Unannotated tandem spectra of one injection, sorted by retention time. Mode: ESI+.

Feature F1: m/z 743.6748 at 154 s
230.0817 6
240.1331 13
268.1249 7
382.1685 12
578.3018 11
680.3524 14
737.6678 7
738.0079 12
740.2969 8
743.6779 100

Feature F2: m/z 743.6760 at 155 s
239.1064 9
240.1333 16
354.1837 10
461.7655 7
578.8027 7
649.9695 8
680.3321 11
680.8510 10
681.3517 7
743.6750 100

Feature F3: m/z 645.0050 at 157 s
216.9212 44
481.9199 43
492.5547 49
497.4775 57
520.2326 52
529.8627 44
597.8812 75
612.1057 64
625.2997 100
645.0078 85

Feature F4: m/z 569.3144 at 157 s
254.9731 8
300.9393 9
414.9128 9
426.8912 10
436.9941 9
456.2719 10
470.1227 11
472.8366 13
567.7440 11
569.3175 100

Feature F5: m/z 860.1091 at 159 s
239.0914 100
240.0939 24
257.1002 10
532.6844 9
564.0089 9
614.6951 9
644.0223 9
657.8446 10
719.9103 10
847.5043 12

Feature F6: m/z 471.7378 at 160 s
86.0965 100
87.0991 12
132.1042 76
133.1065 14
245.1864 30
276.1334 9
297.1539 9
324.1431 39
382.1027 9
456.1815 9

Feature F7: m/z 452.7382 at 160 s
216.8989 12
237.1345 12
260.9884 12
263.1396 100
274.1595 15
346.8567 14
353.0243 12
371.2250 18
426.3160 21
452.7363 32

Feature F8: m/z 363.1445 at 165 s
128.0290 9
143.0243 9
159.1185 100
164.0793 7
176.9374 7
283.1379 8
327.0058 7
361.1767 8
361.2386 11
363.1489 22

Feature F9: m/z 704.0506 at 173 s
293.0199 8
300.9955 7
394.8521 8
430.7747 8
459.0101 7
644.0090 100
644.1107 8
644.9521 9
645.0070 12
701.4993 14

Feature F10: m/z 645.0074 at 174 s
132.0807 46
199.1243 48
285.1266 46
309.2578 41
324.3626 48
338.2755 60
413.2903 100
566.5703 42
642.3429 49
645.0014 66

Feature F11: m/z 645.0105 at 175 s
321.9111 25
337.2613 25
402.8820 29
419.4865 34
450.2482 22
484.8824 26
516.3307 22
539.2387 24
601.0143 24
645.0109 100

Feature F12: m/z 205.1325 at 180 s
163.1186 7
177.0289 5
178.1245 17
205.1355 100

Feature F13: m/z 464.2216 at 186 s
180.1039 4
190.0678 5
271.1992 5
288.1612 5
297.1255 17
298.1281 13
330.1643 6
331.1654 6
394.0198 5
464.2197 100

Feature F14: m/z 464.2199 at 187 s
203.0705 6
282.0870 6
296.0313 7
297.1220 23
298.1341 7
304.1285 6
305.1535 6
346.1435 7
404.1924 8
464.2219 100

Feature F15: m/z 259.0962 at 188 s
84.9581 7
135.0820 10
197.1507 9
202.8560 4
236.1846 10
246.0564 9
259.0945 100

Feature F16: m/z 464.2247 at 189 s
160.0837 5
277.2269 7
279.0890 5
282.9407 9
297.1226 20
319.2387 5
362.9157 6
363.0010 7
411.1627 5
464.2191 100

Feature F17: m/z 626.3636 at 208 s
197.1374 3
381.3202 5
399.3325 4
414.3064 17
415.3125 6
432.3123 35
433.3190 15
450.3271 27
623.0306 100
624.0354 21

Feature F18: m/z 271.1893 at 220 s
109.0285 6
135.0478 5
165.0743 4
167.1057 9
201.0521 6
251.1511 7
256.2632 3
271.1916 100

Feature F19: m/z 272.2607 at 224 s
84.9586 6
100.0771 15
124.0871 5
137.0024 4
188.0726 7
217.1603 7
235.1719 5
254.2520 100
255.2676 12
272.2639 63

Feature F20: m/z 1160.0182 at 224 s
120.0814 25
147.0789 32
248.1250 45
270.1467 23
283.1512 13
288.1550 34
416.2161 100
417.2176 17
684.3220 11
702.3423 19

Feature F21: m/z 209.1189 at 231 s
84.9604 8
123.0473 11
125.9875 10
139.0369 9
144.9996 11
153.0530 12
163.0611 9
206.9258 11
209.1207 100

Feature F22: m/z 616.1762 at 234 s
197.0057 6
229.9199 6
237.1090 7
434.1740 5
483.2675 7
498.1484 8
540.0073 6
577.9721 7
614.1777 9
616.1790 100

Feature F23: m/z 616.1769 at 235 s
248.0057 3
269.9339 5
309.1349 4
373.9669 4
498.1570 10
540.0041 6
557.1613 23
558.1683 11
614.1803 15
616.1798 100

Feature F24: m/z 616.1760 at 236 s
232.9233 3
352.9409 4
498.1489 9
499.1552 5
500.1505 4
540.0069 3
557.1627 16
558.1678 16
614.1823 11
616.1791 100

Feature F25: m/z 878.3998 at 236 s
130.0672 4
276.1320 5
308.1264 100
309.1300 23
342.1510 4
593.2648 25
594.2657 7
631.1646 4
644.2896 5
872.2772 6

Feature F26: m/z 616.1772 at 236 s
267.9442 3
335.2248 3
498.1497 12
499.1581 2
540.0087 3
557.0689 2
557.1675 15
558.1694 13
614.1795 6
616.1793 100

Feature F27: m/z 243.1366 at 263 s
179.9801 10
185.0971 11
218.8662 7
243.1371 100

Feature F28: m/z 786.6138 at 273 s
101.0776 6
125.0021 6
184.0741 100
185.0790 13
249.1203 6
299.1555 10
464.9197 8
744.9874 6
753.1461 6
764.4147 7

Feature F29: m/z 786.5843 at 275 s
132.9875 7
184.0752 100
283.0927 7
316.1717 8
331.9029 6
349.7056 6
371.7131 6
411.1211 6
452.2443 7
706.8795 7

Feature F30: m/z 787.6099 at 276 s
136.0794 5
184.0739 100
309.1715 5
362.3304 6
387.6558 5
556.2376 5
647.8632 6
717.3620 9
717.8727 5
746.8749 5

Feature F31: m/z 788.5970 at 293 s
184.0401 3
184.0745 100
184.1841 2
185.0806 3
493.3386 2
615.8408 3
667.9122 2
732.8665 2
745.3782 2
786.5975 28

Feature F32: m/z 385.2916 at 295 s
93.0714 10
96.9647 14
125.0808 9
144.9952 11
147.0633 15
155.0209 11
239.0519 12
332.1143 12
364.7581 11
385.2937 100

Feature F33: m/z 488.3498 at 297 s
81.0702 26
193.1200 25
282.2575 27
299.2371 29
321.2833 24
413.2980 32
417.3831 33
423.3048 25
485.3307 100
486.3362 29

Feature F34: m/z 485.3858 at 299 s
277.2563 46
281.2488 45
284.8181 55
291.2627 45
322.1904 48
422.3672 50
431.3612 100
449.3647 56
465.3492 44
467.3789 55

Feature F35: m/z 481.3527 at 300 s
291.2321 12
305.2438 6
339.2561 15
347.2587 11
404.0447 6
431.3631 10
465.3638 14
467.3784 8
479.3696 12
481.3492 100

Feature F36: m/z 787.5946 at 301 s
184.0740 100
185.0755 7
787.5987 11

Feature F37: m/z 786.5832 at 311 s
184.0746 100
185.0785 5

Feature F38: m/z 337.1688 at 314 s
170.9969 18
185.0107 19
189.0085 16
203.0239 9
211.0265 9
225.0426 17
239.0611 10
253.0757 9
335.1544 18
337.1678 100

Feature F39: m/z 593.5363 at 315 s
147.1172 9
154.9859 10
341.2457 13
447.3532 11
575.5200 43
576.5227 25
577.3577 9
590.4391 11
591.4404 14
593.5382 100

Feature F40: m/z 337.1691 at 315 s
174.9913 12
185.0133 11
189.0061 14
191.0012 7
199.0005 9
205.0188 8
225.0468 23
239.0575 9
335.1532 10
337.1715 100

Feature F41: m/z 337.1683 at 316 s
181.0568 13
186.0158 10
189.0061 16
199.0274 11
203.0227 17
225.0424 22
229.0403 11
239.0603 27
335.1545 16
337.1685 100

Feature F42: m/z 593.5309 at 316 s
140.1191 7
254.0988 6
291.1584 6
335.2070 7
551.3168 7
575.5117 22
576.5250 32
577.4600 8
577.5195 9
593.5351 100

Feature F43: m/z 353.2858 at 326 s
77.0044 91
101.0434 35
173.0135 35
174.9917 35
199.0043 38
228.1817 32
295.2806 44
313.1715 47
331.3017 100
332.3061 49

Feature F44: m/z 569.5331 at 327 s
312.3133 2
331.3057 2
361.2367 2
527.3065 3
529.3219 3
551.5225 10
566.4426 3
567.2806 2
567.3959 5
569.5333 100

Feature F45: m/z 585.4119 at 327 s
207.2256 2
269.1476 3
281.2446 2
361.2328 100
362.2354 26
363.2372 4
548.2924 3
583.3907 7
585.4118 77

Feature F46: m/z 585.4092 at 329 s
297.1266 3
327.2290 4
361.2344 100
362.2390 13
363.2410 3
583.2589 3
585.4075 55

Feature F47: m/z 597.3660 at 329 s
80.9492 4
339.1923 4
375.1897 6
389.1758 5
391.2003 37
392.2010 13
393.1904 10
577.5422 12
578.5378 9
595.5486 100

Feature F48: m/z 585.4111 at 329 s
209.0679 3
339.2519 3
361.2335 100
362.2396 17
395.1589 3
447.3414 3
565.4405 4
583.2642 6
583.3927 3
585.4103 65

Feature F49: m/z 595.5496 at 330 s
171.0334 5
279.2348 5
326.2601 4
337.1632 7
391.2009 17
392.2016 4
575.4671 5
577.5608 10
592.4473 7
595.5486 100

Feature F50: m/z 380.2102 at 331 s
170.9953 34
185.0126 30
189.0047 28
199.0313 23
200.0359 16
203.0203 45
297.1323 19
337.1779 19
339.1867 100
357.2019 74

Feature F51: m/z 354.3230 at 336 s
107.0521 15
113.0775 18
117.0734 13
121.0706 15
129.0746 14
151.0976 14
331.3047 100
332.3048 15
349.3261 24
354.3217 44

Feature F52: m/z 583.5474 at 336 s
162.9097 11
175.1462 10
299.1509 10
361.2368 24
422.3344 11
478.1938 11
496.3058 10
581.3649 17
581.4333 17
583.5453 100

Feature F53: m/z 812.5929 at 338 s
83.0901 4
184.0738 100
185.0779 10
365.0145 4
580.2202 4
749.5139 4
750.4865 4
808.5770 5
809.5902 16
810.5978 14

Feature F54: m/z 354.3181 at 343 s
75.0259 11
101.0415 12
121.0697 15
149.1005 15
183.0676 14
295.2855 12
313.2938 18
314.2998 15
331.3084 100
332.3093 31

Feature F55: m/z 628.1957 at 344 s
223.0659 46
297.0863 30
299.0609 25
331.1060 63
343.1050 30
355.0693 70
357.0678 30
371.1015 100
372.1027 56
445.1195 24

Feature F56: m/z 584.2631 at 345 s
227.1179 3
286.1330 22
287.1368 4
297.1249 7
299.1406 100
300.1439 18
301.1462 2
582.2507 3
584.2637 44

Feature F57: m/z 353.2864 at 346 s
83.0832 4
113.0816 4
136.1213 3
267.2100 4
285.0202 4
295.1186 4
295.2775 4
313.2909 4
331.3054 5
353.2847 100

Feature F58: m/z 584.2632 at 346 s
227.1194 3
271.1457 2
286.1332 19
287.1367 4
297.1244 6
299.1408 100
300.1441 18
301.1467 2
582.2480 3
584.2632 41

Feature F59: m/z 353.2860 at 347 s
131.0899 6
183.0972 4
199.9842 4
211.1954 4
223.1349 4
227.1115 4
237.1224 4
241.0999 4
331.3123 13
353.2812 100

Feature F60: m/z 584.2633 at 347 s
227.1189 2
271.1460 2
286.1330 20
287.1362 4
297.1248 6
299.1406 100
300.1439 19
301.1469 3
582.2468 3
584.2635 49

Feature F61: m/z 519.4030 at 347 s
237.1513 2
239.1638 100
240.1676 11
241.1695 3
303.2311 22
304.2332 3
321.2440 2
517.3915 5
519.4041 86

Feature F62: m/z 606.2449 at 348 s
277.1348 20
307.1049 8
308.1144 14
309.1227 83
310.1248 14
321.1248 43
322.1275 11
533.2128 11
562.2555 8
606.2458 100

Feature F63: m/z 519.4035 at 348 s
237.1508 2
239.1641 100
240.1664 13
303.2313 20
304.2328 3
321.2440 2
517.3914 4
519.4026 100

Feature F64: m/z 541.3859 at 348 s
257.2711 9
261.1460 100
265.1750 14
284.2866 7
287.0105 6
319.2237 7
325.2162 10
503.4043 8
539.3732 8
541.3871 22

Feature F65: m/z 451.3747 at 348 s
123.0203 30
252.1343 43
253.2169 33
381.3323 34
391.3550 44
401.3879 35
417.3773 30
435.9263 28
449.2473 31
449.3628 100

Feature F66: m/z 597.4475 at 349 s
203.1271 16
315.1392 15
317.2081 23
435.3471 35
559.4677 20
577.4850 30
578.4930 14
594.4785 24
595.4311 65
597.4487 100

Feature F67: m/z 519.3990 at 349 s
237.1513 3
239.1638 91
240.1667 11
257.1841 2
303.2306 21
482.1573 3
503.4127 2
504.4212 3
517.3805 11
519.4027 100

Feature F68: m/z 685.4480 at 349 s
211.1012 14
353.2876 100
354.2869 35
475.4295 12
641.1901 42
643.1812 17
644.1813 18
651.2145 11
652.2195 11
685.4424 65

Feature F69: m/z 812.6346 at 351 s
174.0613 5
184.0748 100
284.8114 3
475.1828 3
626.5273 4
661.4396 3
749.4937 4
808.5836 10
809.5911 6
810.5964 13

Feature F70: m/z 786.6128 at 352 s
184.0739 100
185.0791 6
617.4666 4
620.4982 2

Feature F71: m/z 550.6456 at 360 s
90.9776 43
195.0668 38
203.0785 42
307.1907 43
355.2737 47
365.1035 45
451.3133 47
507.7377 56
533.4399 48
547.4355 100

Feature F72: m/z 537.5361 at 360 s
190.8988 18
211.1729 10
281.2982 38
282.2788 100
283.2752 10
299.3097 34
300.3065 22
311.2971 12
489.4823 10
537.5425 58

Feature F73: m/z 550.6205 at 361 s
171.0680 8
295.2448 7
296.9035 7
349.2716 7
383.0005 6
397.1946 6
529.4261 6
542.6231 7
547.3534 9
550.6259 100

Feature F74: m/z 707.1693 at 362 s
284.8226 3
355.0648 3
356.0760 3
357.0692 3
371.1053 3
372.1045 5
373.1046 5
414.2451 4
615.5156 3
707.1655 100

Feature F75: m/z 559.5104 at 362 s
175.1488 3
191.1817 3
216.9280 3
279.2338 3
342.7873 5
441.9867 3
523.3710 3
557.3047 3
557.4390 18
559.5182 100

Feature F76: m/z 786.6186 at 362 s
101.0709 2
184.0752 100
185.0802 5
284.8251 2
285.8258 2
403.7543 2
453.7202 2
619.4911 5
620.4832 2

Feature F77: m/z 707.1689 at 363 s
184.8893 4
284.8153 7
355.0711 4
371.1064 8
372.1103 4
373.1063 5
432.0954 6
445.1148 3
447.1320 4
707.1694 100

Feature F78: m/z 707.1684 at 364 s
190.9034 4
285.0168 3
297.0781 4
341.0273 4
355.0734 4
357.0653 3
382.7597 4
431.0888 5
448.1313 4
707.1680 100

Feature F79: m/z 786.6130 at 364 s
184.0742 100
185.0783 9
284.8116 3
306.1617 2
404.7449 2
552.4680 2
605.3207 2
619.4965 9
620.4929 2
783.6356 3

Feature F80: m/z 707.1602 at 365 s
96.0540 7
355.0813 8
360.0389 6
363.1151 7
372.0997 10
390.9972 6
663.3546 7
690.4846 7
703.5590 7
707.1705 100

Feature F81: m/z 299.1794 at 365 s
85.1006 11
90.9787 12
162.9091 16
200.1113 8
216.9268 11
233.9086 7
234.9872 8
253.2567 10
256.1388 8
299.1836 100

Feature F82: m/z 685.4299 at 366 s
132.9852 13
208.9115 10
299.0548 10
356.8306 14
365.0667 10
369.7943 14
412.7444 10
441.2442 11
517.6566 12
685.4365 100

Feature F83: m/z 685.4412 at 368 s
116.9927 15
122.9791 9
138.1033 11
262.8856 12
267.1140 11
282.8235 8
290.8288 12
526.8482 9
547.4299 9
685.4420 100

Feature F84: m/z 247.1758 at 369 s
80.9481 6
124.0878 100
124.8344 3
125.0914 11
148.0857 5
165.1149 8
189.1145 3
206.1451 5
235.9063 2
247.1720 11

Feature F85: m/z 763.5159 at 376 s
101.0715 100
152.0818 12
184.0781 61
198.0941 13
466.0973 11
577.4326 12
599.4546 14
604.3412 12
760.3540 13
761.5864 12

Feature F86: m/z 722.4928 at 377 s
551.3364 2
552.3285 3
607.3906 4
663.4476 11
664.4550 6
685.4348 100
686.2304 2
686.4407 28
687.4345 6

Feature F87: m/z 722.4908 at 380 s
495.2850 7
551.3255 5
552.3610 4
606.5981 3
607.3986 12
663.4577 10
664.4659 6
685.4375 100
686.4324 29
687.4306 3

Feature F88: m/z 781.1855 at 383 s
184.0757 23
342.0127 5
342.7715 7
355.0699 6
356.0760 10
357.0689 6
359.0273 6
371.1103 5
373.1031 8
781.1882 100

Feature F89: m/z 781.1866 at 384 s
184.0735 11
223.0697 10
226.0711 5
284.8134 6
298.0861 5
357.0748 9
371.1088 11
373.1037 6
430.0942 5
781.1879 100

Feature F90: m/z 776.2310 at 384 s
184.0754 42
223.0689 33
285.0102 32
297.0800 26
355.0676 71
356.0736 27
357.0795 56
371.1021 100
445.1225 46
446.1286 33

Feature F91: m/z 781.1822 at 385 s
184.0719 16
356.0725 10
357.0625 5
371.0982 5
372.1090 10
445.1199 5
445.1409 6
447.1079 6
550.6274 6
781.1863 100

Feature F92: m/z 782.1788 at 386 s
80.9480 16
184.0748 65
277.1435 12
280.9009 10
355.0755 10
372.0931 9
373.0999 9
420.6895 10
780.5227 9
782.1847 100

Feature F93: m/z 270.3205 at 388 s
96.9198 100
109.0999 100
189.1610 84

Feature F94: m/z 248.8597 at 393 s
80.9463 4
82.9417 6
124.0648 6
124.0872 100
125.0900 18
148.0882 4
165.1136 10
189.1189 6

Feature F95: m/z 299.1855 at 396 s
139.9920 48
142.9939 39
148.9723 49
174.0041 28
184.8901 69
186.2238 100
214.1589 45
259.1759 57

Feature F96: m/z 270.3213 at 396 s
155.1434 89
184.2051 87
186.2249 74
189.0464 100
254.2434 53
268.0484 50

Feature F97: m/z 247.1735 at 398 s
80.9228 2
80.9493 11
93.8992 2
124.0882 100
125.0905 5
148.0855 2
206.0851 3
206.1421 7
247.1704 10

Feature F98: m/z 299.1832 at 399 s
90.9737 8
132.9904 10
173.0211 13
190.9031 8
196.1817 8
225.1375 9
250.8782 9
299.1859 100

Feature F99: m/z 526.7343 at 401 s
80.9487 11
96.8617 13
122.9389 10
158.9515 10
188.9109 14
190.9050 100
208.9106 9
314.8752 13
363.1833 13
523.5958 13

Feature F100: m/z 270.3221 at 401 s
231.0972 6
254.2433 4
270.3188 100

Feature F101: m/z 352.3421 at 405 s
85.0472 8
93.0363 13
119.0908 8
125.1361 9
158.9655 10
295.0951 10
329.3264 100
330.3326 11
350.2009 8
352.3439 31

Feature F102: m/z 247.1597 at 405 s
80.9465 2
124.0881 100
125.0854 4
148.0871 13
165.1168 21
189.1119 4
206.1351 5
232.8705 4

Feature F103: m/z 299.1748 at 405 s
158.9650 76
161.1326 65
182.9031 70
231.0663 54
232.8231 50
243.0617 94
253.1722 100
261.1485 69
272.9998 74
277.0854 56

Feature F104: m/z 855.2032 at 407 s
224.0686 10
225.0620 8
282.0550 7
355.0753 23
356.0714 27
357.0688 15
371.1058 13
372.0998 14
373.0993 15
855.2031 100

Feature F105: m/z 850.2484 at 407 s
223.0632 18
226.9501 17
297.0822 22
299.0615 22
355.0717 100
356.0811 22
371.1023 63
372.1001 23
431.0851 21
445.1232 38

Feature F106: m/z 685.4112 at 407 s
190.8947 27
196.8685 31
216.9273 27
245.9057 27
317.2159 100
318.2200 34
625.4338 34
670.1660 28
683.0217 34
683.4207 37

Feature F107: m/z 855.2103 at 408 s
224.0627 10
355.0720 16
357.0773 10
371.1053 15
373.0933 10
374.0937 11
446.1245 16
519.2488 11
692.5224 10
855.2064 100

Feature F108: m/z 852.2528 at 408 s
184.0736 31
223.0624 54
342.7704 35
355.0748 45
356.0726 96
359.0372 54
371.1122 50
429.0887 43
445.1229 100
446.1136 30

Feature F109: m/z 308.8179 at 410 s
80.9470 100
126.0731 13
138.9093 12
140.9120 16
175.0687 13
230.9550 11
248.9526 15
249.1855 14
307.1867 11
307.2605 11

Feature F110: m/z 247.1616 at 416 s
80.9470 9
124.0882 100
125.0915 19
148.0885 10
165.1125 7
189.1145 7
191.1226 3
206.1411 3
206.9020 3
241.8788 4

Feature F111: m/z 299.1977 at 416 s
90.9754 91
203.1029 72
211.0546 100
213.9944 100
253.1812 72

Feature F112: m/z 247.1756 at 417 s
80.9473 12
90.9813 3
124.0875 100
125.0737 3
125.0915 6
126.0881 4
165.0956 3
165.1186 7
179.8611 3
206.1419 5

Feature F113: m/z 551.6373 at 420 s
82.9451 11
133.9857 8
158.0216 8
206.8948 7
218.9204 7
285.8209 6
298.3514 19
510.9973 7
549.6158 9
551.6362 100

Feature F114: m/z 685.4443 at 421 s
153.1384 6
158.9646 8
190.9110 6
218.9246 12
226.9484 7
317.2189 19
319.9619 6
538.8013 7
683.4310 6
685.4415 100

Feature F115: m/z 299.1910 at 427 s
90.9755 100
130.9789 60
138.9065 35
184.8825 54
224.2118 75
242.9395 50
253.1791 83
254.1943 56

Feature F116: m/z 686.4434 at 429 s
156.9930 29
191.0356 32
218.9358 29
219.8982 28
280.8028 31
569.3666 50
591.7418 29
625.4700 29
683.4497 50
686.4363 100

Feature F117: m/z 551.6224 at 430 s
80.9463 65
158.9667 76
212.0584 100
213.0154 65
217.9325 63
298.3405 63
306.8504 61
343.2183 69
369.8110 67
423.1921 61

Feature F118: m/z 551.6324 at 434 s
80.9485 8
90.9773 11
191.0289 13
216.9229 28
226.9578 8
298.3506 10
310.9048 7
384.9680 8
549.5674 8
551.6298 100

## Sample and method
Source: Homo sapiens
MS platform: maXis
Preparation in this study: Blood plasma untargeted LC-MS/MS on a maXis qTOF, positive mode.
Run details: method: LC-MS/MS positive mode maXis; material: blood plasma; treatment: probe drugs (omeprazole, dextromethorphan, caffeine, midazolam); time: 030 min after dosing; clinical group: before antibiotics
Dataset: INN - Drug Metabolism Blood
Keywords: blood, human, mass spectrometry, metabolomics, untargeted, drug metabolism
